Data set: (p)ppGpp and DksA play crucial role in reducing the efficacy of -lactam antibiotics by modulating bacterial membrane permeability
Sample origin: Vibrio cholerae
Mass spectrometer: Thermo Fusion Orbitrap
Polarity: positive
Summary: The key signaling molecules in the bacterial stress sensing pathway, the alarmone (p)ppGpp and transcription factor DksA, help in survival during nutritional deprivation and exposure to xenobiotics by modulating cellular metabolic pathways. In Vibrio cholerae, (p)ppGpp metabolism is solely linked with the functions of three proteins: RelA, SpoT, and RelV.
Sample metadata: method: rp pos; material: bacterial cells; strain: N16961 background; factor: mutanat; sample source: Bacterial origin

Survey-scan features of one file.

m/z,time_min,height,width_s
193.122,1.25,4.6e3,25
285.243,1.25,4.5e3,28
176.055,1.28,4.2e4,9
116.986,1.28,3.5e4,42
217.082,1.28,1.6e4,12
235.154,1.28,5.3e3,53
300.061,1.28,4.7e3,16
193.029,1.28,4.4e3,9
181.029,1.28,4.3e3,27
533.257,1.28,4.3e3,21
213.149,1.28,3.3e3,7
162.991,1.31,8.2e3,46
309.089,1.31,8.2e3,12
260.143,1.31,7.2e3,11
133.035,1.31,6.7e3,51
179.048,1.31,5.8e3,7
350.052,1.31,5.3e3,12
116.107,1.31,4.9e3,23
433.007,1.31,4.4e3,19
239.149,1.31,4.1e3,16
282.279,1.31,4.1e3,11
656.138,1.34,1.6e4,9
130.086,1.34,1.3e4,14
286.090,1.34,1.1e4,9
406.146,1.34,1.0e4,14
697.101,1.34,8.8e3,7
449.122,1.34,4.9e3,14
304.114,1.34,4.6e3,14
121.017,1.34,4.2e3,19
148.043,1.37,2.0e4,11
125.038,1.37,2.0e4,35
168.066,1.37,1.7e4,11
172.040,1.37,1.4e4,7
352.055,1.37,9.0e3,12
221.084,1.37,7.9e3,50
96.045,1.37,7.2e3,7
303.166,1.37,5.8e3,7
193.121,1.37,4.7e3,21
145.134,1.40,3.5e4,11
166.053,1.40,1.8e4,11
398.290,1.40,1.5e4,7
124.022,1.40,1.4e4,7
207.080,1.40,1.2e4,9
124.120,1.40,7.1e3,19
365.062,1.40,5.4e3,21
228.146,1.40,3.8e3,7
136.120,1.40,3.2e3,23
131.034,1.43,1.4e4,12
358.114,1.43,9.1e3,30
220.082,1.46,4.0e4,14
171.026,1.46,2.2e4,11
183.174,1.46,1.3e4,221
433.204,1.46,6.8e3,12
85.029,1.46,6.2e3,73
430.089,1.46,5.1e3,55
146.081,1.46,4.9e3,58
177.992,1.46,4.7e3,21
258.251,1.46,4.0e3,19
241.253,1.46,4.0e3,99
151.975,1.46,3.8e3,12
157.122,1.49,2.8e4,147
143.107,1.49,2.8e4,525
141.055,1.49,4.2e3,14
206.102,1.49,3.8e3,14
166.986,1.49,3.7e3,43
128.107,1.49,3.6e3,14
680.110,1.52,3.7e4,32
148.976,1.52,2.9e4,30
130.965,1.52,1.3e4,37
237.221,1.52,1.2e4,198
267.132,1.52,7.2e3,21
128.071,1.52,6.8e3,103
216.020,1.52,6.7e3,7
376.260,1.52,6.3e3,108
131.070,1.52,5.0e3,27
256.160,1.52,4.6e3,27
165.091,1.55,3.9e4,19
205.118,1.55,1.7e4,12
702.092,1.55,1.5e4,32
129.018,1.55,1.3e4,14
276.108,1.55,8.8e3,34
84.081,1.55,5.4e3,28
375.102,1.55,4.7e3,67
119.070,1.55,4.1e3,16
203.107,1.55,3.9e3,25
191.179,1.55,3.4e3,14
301.059,1.55,3.2e3,12
205.071,1.58,1.9e4,12
365.049,1.58,1.9e4,23
240.108,1.58,1.3e4,9
187.060,1.58,1.0e4,9
261.037,1.58,8.4e3,9
193.122,1.58,5.3e3,23
217.168,1.58,4.2e3,9
255.172,1.58,4.2e3,16
213.149,1.58,3.9e3,12
206.067,1.58,3.4e3,25
210.061,1.61,1.6e4,14
276.987,1.61,1.2e4,9
159.113,1.61,1.1e4,27
236.998,1.61,7.7e3,11
147.029,1.61,6.4e3,9
169.086,1.61,4.7e3,103
469.099,1.61,3.8e3,12
101.060,1.64,3.5e4,105
247.129,1.64,2.6e4,11
111.023,1.64,2.2e4,172
234.097,1.64,1.8e4,18
175.024,1.64,6.7e3,11
594.158,1.64,4.0e3,16
270.251,1.64,4.0e3,19
189.112,1.64,3.8e3,16
136.076,1.64,3.1e3,28
682.115,1.64,3.0e3,12
224.114,1.67,5.6e3,11
431.068,1.67,4.9e3,144
229.155,1.67,4.4e3,12
227.164,1.67,3.8e3,16
311.040,1.70,7.0e3,9
724.074,1.70,6.4e3,27
220.998,1.70,4.4e3,7
703.096,1.70,4.0e3,27
255.196,1.70,3.7e3,23
175.002,1.73,2.5e4,11
138.043,1.73,1.6e4,11
368.085,1.73,1.4e4,21
433.279,1.73,1.3e4,11
141.091,1.73,1.3e4,19
419.263,1.73,1.1e4,7
374.103,1.73,8.4e3,27
296.063,1.73,6.1e3,7
431.086,1.73,4.4e3,23
182.104,1.73,4.4e3,9
100.039,1.73,3.8e3,18
180.088,1.76,3.4e4,12
246.145,1.76,1.3e4,14
133.101,1.76,1.1e4,110
129.053,1.76,9.0e3,12
183.101,1.76,8.2e3,21
90.948,1.76,8.2e3,129
275.135,1.76,6.4e3,12
344.091,1.76,6.0e3,18
179.106,1.76,5.6e3,12
159.102,1.76,4.8e3,37
373.081,1.76,4.8e3,25
107.001,1.76,4.4e3,41
217.159,1.76,4.3e3,14
331.161,1.76,4.1e3,9
251.201,1.76,3.8e3,30
142.131,1.76,3.8e3,27
96.089,1.76,3.2e3,21
243.196,1.76,3.2e3,32
113.096,1.79,2.6e4,221
163.062,1.79,2.2e4,12
151.097,1.79,7.5e3,126
332.145,1.79,6.7e3,21
175.148,1.79,5.5e3,62
276.156,1.79,4.1e3,11
187.097,1.79,4.0e3,27
155.082,1.79,3.7e3,18
152.032,1.81,3.1e4,11
185.128,1.81,1.9e4,11
130.965,1.81,1.4e4,7
86.993,1.81,1.3e4,120
84.045,1.81,1.2e4,18
167.107,1.81,1.1e4,113
290.135,1.81,7.5e3,11
177.992,1.81,3.9e3,21
181.086,1.81,3.0e3,14
197.115,1.81,2.9e3,23
271.263,1.84,1.7e4,163
152.997,1.84,1.0e4,112
248.967,1.84,6.3e3,37
360.188,1.84,6.0e3,11
333.177,1.84,5.4e3,11
194.162,1.84,5.1e3,48
142.167,1.84,4.7e3,9
74.068,1.84,4.4e3,53
106.004,1.84,4.2e3,25
83.049,1.84,3.7e3,46
139.139,1.84,3.7e3,51
162.058,1.87,3.0e4,11
299.295,1.87,1.0e4,66
77.060,1.87,9.4e3,69
227.938,1.87,7.1e3,46
235.246,1.87,7.1e3,138
256.111,1.87,5.4e3,11
174.128,1.87,4.3e3,58
104.071,1.87,3.7e3,14
306.243,1.87,3.6e3,14
81.045,1.87,3.6e3,16
121.017,1.87,2.7e3,16
121.086,1.90,3.9e4,110
184.058,1.90,1.1e4,12
233.113,1.90,8.4e3,12
299.126,1.90,5.9e3,83
203.143,1.90,5.9e3,99
193.122,1.90,5.8e3,34
175.133,1.90,5.0e3,83
394.347,1.90,4.8e3,32
